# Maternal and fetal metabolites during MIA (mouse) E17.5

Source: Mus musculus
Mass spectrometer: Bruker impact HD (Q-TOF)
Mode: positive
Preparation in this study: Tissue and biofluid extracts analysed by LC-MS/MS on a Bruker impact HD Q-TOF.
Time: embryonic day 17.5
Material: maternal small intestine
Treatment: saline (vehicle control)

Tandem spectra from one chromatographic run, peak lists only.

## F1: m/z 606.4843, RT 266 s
| n | Mass | intensity |
| --- | --- | --- |
| 1 | 606.486 | 100 |
| 2 | 128.108 | 13 |
| 3 | 570.469 | 10 |
| 4 | 394.307 | 8 |
| 5 | 438.347 | 7 |
| 6 | 528.596 | 6 |
| 7 | 589.512 | 6 |
| 8 | 533.523 | 6 |
| 9 | 531.112 | 6 |
| 10 | 563.040 | 5 |
| 11 | 129.101 | 5 |
| 12 | 588.468 | 5 |
| 13 | 549.164 | 5 |
| 14 | 565.184 | 5 |

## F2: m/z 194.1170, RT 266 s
| n | Mass | intensity |
| --- | --- | --- |
| 1 | 194.119 | 100 |
| 2 | 135.045 | 59 |
| 3 | 88.023 | 11 |
| 4 | 143.021 | 10 |
| 5 | 152.083 | 10 |
| 6 | 136.049 | 10 |
| 7 | 167.944 | 9 |
| 8 | 112.028 | 9 |
| 9 | 170.974 | 9 |
| 10 | 141.028 | 8 |
| 11 | 150.016 | 8 |
| 12 | 167.023 | 7 |
| 13 | 161.067 | 7 |
| 14 | 169.966 | 5 |

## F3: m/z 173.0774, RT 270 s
| n | Mass | intensity |
| --- | --- | --- |
| 1 | 173.081 | 100 |
| 2 | 150.015 | 84 |
| 3 | 132.006 | 44 |
| 4 | 109.098 | 18 |
| 5 | 149.945 | 17 |
| 6 | 149.986 | 14 |
| 7 | 169.977 | 14 |
| 8 | 122.016 | 13 |
| 9 | 131.915 | 12 |
| 10 | 154.936 | 11 |
| 11 | 95.085 | 10 |

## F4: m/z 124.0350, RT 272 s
| n | Mass | intensity |
| --- | --- | --- |
| 1 | 124.039 | 100 |
| 2 | 122.043 | 41 |
| 3 | 115.028 | 35 |
| 4 | 80.048 | 27 |
| 5 | 84.950 | 25 |
| 6 | 109.026 | 24 |
| 7 | 113.036 | 24 |
| 8 | 113.964 | 17 |

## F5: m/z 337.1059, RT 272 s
| n | Mass | intensity |
| --- | --- | --- |
| 1 | 337.107 | 100 |
| 2 | 290.258 | 17 |
| 3 | 319.231 | 15 |
| 4 | 301.215 | 12 |
| 5 | 171.123 | 11 |
| 6 | 276.892 | 11 |
| 7 | 157.097 | 9 |
| 8 | 149.023 | 9 |
| 9 | 172.118 | 9 |
| 10 | 184.016 | 9 |
| 11 | 335.261 | 9 |
| 12 | 217.016 | 8 |
| 13 | 302.218 | 8 |
| 14 | 319.288 | 8 |

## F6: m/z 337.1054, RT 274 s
| n | Mass | intensity |
| --- | --- | --- |
| 1 | 337.107 | 100 |
| 2 | 256.009 | 15 |
| 3 | 233.154 | 12 |
| 4 | 257.059 | 12 |
| 5 | 193.021 | 12 |
| 6 | 210.211 | 11 |
| 7 | 243.123 | 11 |
| 8 | 262.130 | 11 |
| 9 | 273.231 | 11 |
| 10 | 168.089 | 11 |
| 11 | 215.889 | 11 |
| 12 | 334.142 | 10 |
| 13 | 263.250 | 10 |
| 14 | 289.136 | 10 |

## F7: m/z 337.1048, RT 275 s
| n | Mass | intensity |
| --- | --- | --- |
| 1 | 337.102 | 100 |
| 2 | 135.078 | 11 |
| 3 | 121.114 | 10 |
| 4 | 89.030 | 10 |
| 5 | 290.146 | 10 |
| 6 | 335.227 | 9 |
| 7 | 269.017 | 8 |
| 8 | 295.224 | 8 |
| 9 | 186.986 | 8 |
| 10 | 264.958 | 8 |
| 11 | 316.915 | 8 |
| 12 | 141.075 | 7 |
| 13 | 166.016 | 7 |
| 14 | 246.932 | 7 |

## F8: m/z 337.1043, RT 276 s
| n | Mass | intensity |
| --- | --- | --- |
| 1 | 337.103 | 100 |
| 2 | 262.990 | 14 |
| 3 | 335.220 | 10 |
| 4 | 310.879 | 9 |
| 5 | 325.657 | 9 |
| 6 | 122.073 | 8 |
| 7 | 257.988 | 8 |
| 8 | 246.918 | 7 |
| 9 | 178.947 | 7 |
| 10 | 219.072 | 7 |
| 11 | 163.141 | 7 |
| 12 | 317.197 | 6 |
| 13 | 116.043 | 6 |
| 14 | 218.071 | 6 |

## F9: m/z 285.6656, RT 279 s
| n | Mass | intensity |
| --- | --- | --- |
| 1 | 224.123 | 100 |
| 2 | 272.152 | 98 |
| 3 | 233.131 | 93 |
| 4 | 242.139 | 67 |
| 5 | 260.148 | 58 |
| 6 | 251.143 | 27 |
| 7 | 263.153 | 23 |
| 8 | 203.061 | 21 |
| 9 | 197.106 | 21 |
| 10 | 244.962 | 20 |
| 11 | 177.046 | 19 |
| 12 | 193.098 | 17 |
| 13 | 272.185 | 17 |
| 14 | 170.108 | 17 |

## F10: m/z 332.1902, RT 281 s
| n | Mass | intensity |
| --- | --- | --- |
| 1 | 332.189 | 100 |
| 2 | 212.110 | 21 |
| 3 | 154.125 | 19 |
| 4 | 286.178 | 13 |
| 5 | 230.119 | 10 |
| 6 | 97.011 | 8 |
| 7 | 229.196 | 7 |
| 8 | 132.008 | 7 |
| 9 | 315.170 | 7 |
| 10 | 101.982 | 6 |
| 11 | 259.123 | 6 |
| 12 | 135.080 | 6 |
| 13 | 149.063 | 6 |
| 14 | 269.155 | 5 |

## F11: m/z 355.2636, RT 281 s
| n | Mass | intensity |
| --- | --- | --- |
| 1 | 355.267 | 100 |
| 2 | 159.118 | 14 |
| 3 | 273.182 | 14 |
| 4 | 145.102 | 14 |
| 5 | 95.085 | 11 |
| 6 | 185.134 | 9 |
| 7 | 188.129 | 8 |
| 8 | 321.009 | 8 |
| 9 | 353.214 | 8 |
| 10 | 296.100 | 7 |
| 11 | 173.141 | 7 |
| 12 | 175.149 | 7 |
| 13 | 206.115 | 7 |
| 14 | 235.149 | 7 |

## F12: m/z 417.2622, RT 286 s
| n | Mass | intensity |
| --- | --- | --- |
| 1 | 417.264 | 100 |
| 2 | 415.416 | 19 |
| 3 | 415.237 | 15 |
| 4 | 121.027 | 14 |
| 5 | 373.254 | 13 |
| 6 | 322.972 | 12 |
| 7 | 377.222 | 12 |
| 8 | 337.098 | 11 |
| 9 | 344.887 | 11 |
| 10 | 373.148 | 11 |
| 11 | 403.243 | 11 |
| 12 | 383.034 | 10 |
| 13 | 415.350 | 10 |
| 14 | 357.022 | 10 |
